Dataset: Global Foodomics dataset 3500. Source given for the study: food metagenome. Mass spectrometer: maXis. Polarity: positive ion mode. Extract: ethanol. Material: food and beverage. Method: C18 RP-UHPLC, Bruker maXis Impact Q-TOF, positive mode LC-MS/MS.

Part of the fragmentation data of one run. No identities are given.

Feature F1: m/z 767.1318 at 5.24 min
86.099, 25
120.083, 29
155.123, 12
169.135, 15
197.134, 12
199.112, 18
200.146, 100
201.148, 13
227.110, 47
228.139, 26
231.175, 22
233.172, 13
245.136, 18
308.206, 20
325.198, 12
326.177, 23
342.192, 28
427.281, 15
455.279, 41
457.280, 38
458.283, 17
467.285, 12
472.305, 18
537.316, 14
555.348, 12
583.338, 78
584.339, 27
638.372, 40

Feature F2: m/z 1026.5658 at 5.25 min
120.084, 8
136.080, 14
173.133, 35
197.134, 13
201.130, 75
202.130, 8
217.138, 16
227.111, 16
235.151, 8
245.135, 8
255.176, 9
300.200, 100
301.202, 18
308.204, 9
326.179, 10
340.172, 14
341.187, 8
435.271, 10
453.258, 9
463.266, 22
475.236, 29
476.239, 11
537.315, 7
583.344, 9
638.372, 10
710.057, 10
988.553, 7
1026.561, 8

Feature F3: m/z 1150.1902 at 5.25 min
227.108, 28
308.208, 6
326.180, 35
327.187, 7
455.279, 9
457.278, 100
458.282, 24
472.304, 4
567.327, 9
583.341, 32
584.347, 10
585.340, 9
638.370, 10
639.374, 4
682.413, 4
809.444, 7
865.507, 12
908.518, 7
909.504, 5
1032.636, 14
1033.644, 8
1039.611, 47
1040.614, 30
1041.619, 13
1138.688, 5
1139.678, 5
1147.162, 8
1147.669, 5

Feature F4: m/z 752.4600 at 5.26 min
70.068, 20
72.085, 24
86.099, 75
120.085, 65
136.080, 37
169.139, 63
183.154, 25
185.172, 78
197.134, 44
213.166, 21
226.126, 20
231.178, 83
232.179, 18
233.170, 73
234.173, 21
249.169, 20
258.116, 22
261.167, 100
262.172, 24
292.138, 20
310.219, 18
374.257, 42
405.224, 19
421.185, 19
425.260, 20
524.329, 21
711.415, 20
750.448, 23

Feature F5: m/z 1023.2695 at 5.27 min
136.079, 81
169.137, 51
197.135, 62
201.128, 55
211.151, 48
231.176, 71
258.113, 38
292.137, 71
300.200, 78
406.717, 80
421.184, 63
441.321, 92
480.253, 69
480.757, 35
536.798, 98
537.301, 64
593.341, 81
593.845, 60
674.874, 51
675.374, 37
730.973, 77
731.473, 64
803.430, 100
803.932, 95
804.435, 50
812.431, 43
958.541, 53
959.508, 40

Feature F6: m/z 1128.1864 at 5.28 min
169.139, 21
197.133, 16
213.165, 19
231.174, 20
233.173, 28
234.174, 14
244.138, 14
258.116, 16
261.168, 100
262.167, 21
292.137, 17
310.222, 20
374.254, 97
375.255, 21
405.225, 18
421.186, 26
441.322, 51
442.320, 15
534.271, 20
537.321, 14
665.384, 24
766.432, 15
794.430, 63
795.437, 28
1013.101, 16
1069.140, 15
1094.713, 22
1128.190, 89

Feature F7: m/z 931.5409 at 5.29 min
86.099, 36
136.079, 53
143.122, 90
169.138, 42
171.117, 48
183.154, 30
197.134, 36
211.149, 35
231.176, 100
233.135, 68
258.116, 33
261.131, 53
292.137, 35
421.184, 33
441.321, 43
613.818, 42
614.320, 30
649.340, 75
649.843, 50
722.873, 50
723.378, 40
730.972, 29
734.897, 30
779.422, 46
779.921, 43
835.963, 36
836.464, 33
864.476, 32

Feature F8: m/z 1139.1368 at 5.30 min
120.083, 14
173.133, 27
187.112, 8
201.130, 24
284.167, 13
295.149, 8
302.179, 20
323.181, 34
324.186, 7
392.203, 42
393.206, 9
395.242, 11
397.259, 7
410.215, 36
411.216, 9
481.293, 9
491.277, 34
492.278, 10
509.287, 16
526.286, 12
527.291, 7
543.329, 14
622.373, 7
640.385, 100
641.391, 32
642.388, 8
673.356, 11
787.453, 10

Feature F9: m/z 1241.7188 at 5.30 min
441.319, 97
649.341, 63
649.841, 46
722.876, 44
723.375, 32
730.975, 90
731.474, 66
734.395, 75
734.897, 54
779.419, 39
779.922, 34
807.932, 66
808.433, 60
808.935, 32
864.476, 88
864.975, 76
865.478, 43
921.017, 70
921.521, 69
922.019, 32
1066.580, 34
1094.701, 47
1131.105, 81
1131.609, 100
1132.108, 60
1151.727, 94
1152.730, 54
1241.718, 93

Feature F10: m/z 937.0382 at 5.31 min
86.099, 33
120.084, 18
136.079, 26
143.122, 100
171.118, 54
211.149, 22
231.176, 71
233.135, 95
234.137, 17
261.130, 57
268.173, 17
441.320, 42
444.716, 19
493.243, 18
613.820, 28
614.320, 27
615.896, 20
649.339, 66
649.845, 39
650.340, 21
722.875, 28
723.375, 21
734.395, 19
734.897, 18
779.423, 19
894.513, 18
894.757, 17
921.558, 18

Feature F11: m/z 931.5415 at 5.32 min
86.099, 39
136.079, 53
143.122, 99
169.139, 43
171.118, 46
197.134, 45
211.149, 35
231.177, 100
233.135, 71
258.116, 35
261.132, 50
292.138, 39
421.185, 36
441.320, 38
613.820, 43
614.319, 31
649.341, 94
649.840, 68
650.342, 30
722.876, 45
723.380, 45
734.398, 38
779.419, 58
779.921, 43
807.932, 29
835.964, 33
836.464, 32
864.476, 29

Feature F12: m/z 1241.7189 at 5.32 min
143.121, 40
231.177, 38
421.183, 35
441.320, 93
649.342, 74
649.843, 52
723.375, 35
730.973, 79
731.474, 75
734.397, 74
734.897, 52
779.423, 48
807.933, 66
808.432, 61
864.474, 89
864.974, 71
865.475, 48
921.018, 76
921.522, 71
922.019, 35
1003.050, 36
1094.702, 53
1131.107, 74
1131.608, 96
1132.107, 58
1151.723, 100
1152.728, 66
1241.720, 81

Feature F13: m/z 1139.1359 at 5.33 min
120.085, 17
159.116, 10
173.134, 31
187.113, 9
201.130, 22
212.146, 10
231.178, 10
284.169, 14
295.184, 11
302.180, 21
323.180, 35
382.217, 11
392.204, 54
393.203, 11
395.240, 13
397.257, 13
410.215, 34
481.292, 11
491.276, 43
492.277, 10
509.286, 14
526.287, 12
543.330, 19
640.386, 100
641.387, 37
673.355, 11
787.458, 12
840.503, 9

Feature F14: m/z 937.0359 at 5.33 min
70.068, 21
86.100, 28
136.081, 34
143.121, 100
169.139, 14
171.118, 41
183.154, 18
211.150, 27
231.177, 59
233.134, 84
261.130, 52
268.172, 16
292.136, 17
441.316, 16
444.715, 14
549.792, 23
558.302, 13
613.828, 20
614.326, 21
649.340, 41
649.846, 25
650.337, 13
722.874, 26
723.372, 16
734.390, 14
779.416, 17
836.462, 18
921.547, 18

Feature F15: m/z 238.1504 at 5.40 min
109.066, 6
119.089, 4
136.115, 27
148.079, 15
149.084, 5
150.133, 6
178.127, 100
179.130, 12
238.149, 13

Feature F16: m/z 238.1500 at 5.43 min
94.069, 5
108.083, 5
109.068, 13
119.090, 6
136.116, 17
148.079, 19
150.133, 6
163.098, 4
178.128, 100
179.129, 10
238.153, 8

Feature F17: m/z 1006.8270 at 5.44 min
199.112, 20
201.128, 24
226.124, 18
227.109, 53
249.136, 27
296.205, 23
300.199, 46
308.206, 16
326.180, 46
340.172, 45
342.190, 21
365.229, 19
453.257, 36
455.275, 33
463.268, 19
475.235, 100
476.240, 34
537.318, 16
583.341, 78
584.345, 29
638.365, 31
639.372, 16
707.389, 17
809.448, 18
908.516, 24
933.570, 22
968.049, 18
968.548, 18

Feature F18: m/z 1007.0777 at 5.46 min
199.113, 27
201.128, 42
226.125, 23
227.109, 82
249.134, 34
296.202, 17
300.201, 61
326.180, 50
340.172, 45
342.190, 24
365.229, 15
409.254, 17
453.260, 34
455.278, 32
463.265, 18
475.236, 100
476.240, 24
555.340, 15
583.340, 88
584.345, 33
638.369, 38
707.399, 20
809.439, 18
834.501, 16
908.513, 15
933.568, 21
968.051, 22
968.551, 23

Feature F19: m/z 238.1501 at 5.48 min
109.069, 9
119.087, 4
136.116, 26
148.080, 14
150.131, 7
178.127, 100
179.130, 10
238.149, 9

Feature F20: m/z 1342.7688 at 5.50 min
201.129, 14
227.109, 54
300.199, 15
326.181, 71
327.182, 13
340.171, 29
342.197, 20
409.256, 16
453.260, 17
455.282, 23
457.277, 94
458.280, 23
463.270, 14
475.235, 100
476.242, 14
583.340, 89
584.345, 36
638.370, 35
639.372, 15
707.390, 19
908.509, 15
968.548, 15
1032.633, 32
1033.641, 24
1039.607, 33
1057.568, 32
1058.569, 21
1071.621, 17

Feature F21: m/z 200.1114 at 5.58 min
106.068, 23
107.072, 16
108.047, 22
109.054, 100
109.079, 7
110.057, 7
156.085, 6
158.973, 5
167.076, 6
176.986, 13
185.091, 10
200.111, 37

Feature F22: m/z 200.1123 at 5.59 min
80.052, 5
106.068, 16
107.074, 5
108.048, 15
109.055, 100
110.057, 4
158.971, 6
176.985, 8
185.087, 9
198.096, 4
200.112, 27

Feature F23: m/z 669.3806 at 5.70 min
150.062, 6
154.124, 23
182.120, 9
195.116, 8
199.113, 7
227.108, 40
228.110, 6
229.126, 6
249.136, 4
253.198, 9
281.191, 13
326.176, 7
338.159, 5
342.191, 17
427.284, 8
455.279, 25
456.285, 6
472.299, 8
475.236, 19
476.001, 5
476.241, 4
477.998, 5
555.342, 5
583.340, 26
584.342, 9
622.046, 100
622.382, 7
623.046, 10

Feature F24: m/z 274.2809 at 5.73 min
70.068, 1
88.079, 6
102.094, 3
106.089, 7
212.242, 1
230.254, 3
256.270, 17
257.275, 3
274.281, 100

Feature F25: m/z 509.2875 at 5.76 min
72.083, 14
120.084, 58
121.084, 7
136.079, 100
137.083, 12
171.154, 21
174.135, 6
199.149, 23
219.152, 55
220.159, 13
235.152, 43
236.152, 7
247.151, 42
248.151, 7
263.147, 18
264.151, 5
283.149, 68
284.154, 17
311.146, 29
312.149, 7
337.204, 6
346.216, 7
347.229, 4
410.219, 7
411.225, 4

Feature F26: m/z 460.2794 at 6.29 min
107.087, 13
119.089, 100
120.091, 10
129.057, 6
135.084, 58
136.085, 5
281.145, 4
298.282, 4
415.222, 7

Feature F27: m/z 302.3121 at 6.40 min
106.089, 5
149.014, 3
284.301, 18
302.312, 100

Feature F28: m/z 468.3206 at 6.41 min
104.110, 22
125.002, 6
184.077, 100
258.115, 4
285.246, 6
450.305, 4
468.317, 16

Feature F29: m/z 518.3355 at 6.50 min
104.109, 18
125.003, 8
184.078, 100
185.079, 6
518.338, 19

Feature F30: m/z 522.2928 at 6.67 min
88.039, 15
98.987, 10
109.104, 5
155.014, 15
173.025, 14
184.076, 7
242.046, 5
263.239, 8
337.280, 100
338.284, 18
350.275, 9
